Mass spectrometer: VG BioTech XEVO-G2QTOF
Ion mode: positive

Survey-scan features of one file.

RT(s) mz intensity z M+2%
350 511.195 1.3e2 - -
350 485.206 9.3e1 - -
350 591.156 5.9e1 - -
351 493.186 3.1e2 - -
351 465.190 3.0e2 - -
352 610.170 3.3e2 - -
353 494.195 6.1e1 - -
360 123.045 2.1e1 - -
362 491.170 9.2e2 1 -
362 509.181 8.0e2 1 11
364 492.166 1.7e2 - -
375 483.202 3.8e1 - -
375 122.029 1.0e2 - -
375 628.217 5.5e1 - -
375 493.185 4.5e2 - -
375 164.036 3.3e2 - -
375 475.178 1.4e2 - -
375 632.225 1.1e2 - -
375 656.211 4.9e1 - -
375 465.187 4.2e1 - -
375 674.227 2.0e3 - -
376 130.050 3.7e1 - -
376 511.201 7.1e2 1 -
376 675.226 7.3e2 1 -
376 633.232 6.7e1 - -
376 676.214 1.8e2 - -
376 122.025 9.2e1 - -
376 475.159 6.6e1 - -
381 509.181 1.6e3 - -
388 553.243 2.2e2 - -
390 535.247 1.7e2 - -
391 517.222 1.7e2 - -
396 495.202 5.8e1 - -
397 465.159 3.2e2 - -
399 527.191 4.2e3 1 5
399 509.181 2.3e3 1 -
399 491.173 6.9e2 1 -
399 241.083 6.2e1 - -
399 409.126 6.1e1 - -
399 311.147 5.7e1 - -
399 295.137 4.0e1 - -
399 185.090 3.4e1 - -
400 465.150 4.4e2 1 -
400 466.149 1.7e2 - -
400 481.181 7.7e1 - -
400 449.200 3.8e1 - -
400 473.155 6.5e1 - -
405 509.195 6.7e1 - -
414 435.245 5.4e1 - -
415 417.247 9.1e1 - -
416 533.218 3.6e2 - -
416 151.072 5.5e1 - -
418 515.205 2.0e1 - -
463 493.198 6.0e2 - -
463 171.082 1.5e2 - -
463 512.207 6.2e2 1 -
463 475.179 4.0e2 - -
463 209.094 9.9e1 - -
463 405.165 2.9e1 - -
464 511.196 3.0e3 - -
464 493.185 1.9e3 1 -
464 451.179 2.4e2 - -
464 387.164 8.0e1 - -
464 433.173 3.8e1 - -
464 341.151 4.1e1 - -
466 512.184 2.2e2 - -
466 429.177 9.1e1 - -
466 143.087 6.6e1 - -
654 97.101 6.3e1 - -
655 109.099 4.1e1 - -
666 621.272 1.4e3 - -
671 147.933 1.3e2 - -
675 108.905 5.1e1 - -
677 149.930 1.8e2 - -
685 461.233 1.8e2 - -
687 547.261 1.8e2 - -
701 149.930 1.6e2 - -
702 147.934 1.8e2 - -
705 108.901 7.1e1 - -
707 147.932 1.6e2 - -
709 108.906 1.0e2 - -
719 149.931 2.2e2 - -
722 147.932 1.9e2 - -
727 149.925 1.3e2 - -
734 106.904 6.2e1 - -
736 149.933 1.4e2 - -
739 147.928 1.0e2 - -
742 149.929 1.8e2 - -
742 106.903 7.6e1 - -
743 149.938 4.3e1 - -
743 147.932 1.8e2 - -
752 106.906 3.7e1 - -
752 108.907 1.4e2 - -
752 147.933 9.6e1 - -
759 149.931 1.2e2 - -
760 149.934 1.1e2 - -
796 97.965 5.4e1 - -
805 97.970 2.4e1 - -
829 97.969 3.5e1 - -
855 97.969 4.3e1 - -
877 141.961 3.9e1 - -
889 97.969 4.9e1 - -
895 97.970 3.3e1 - -
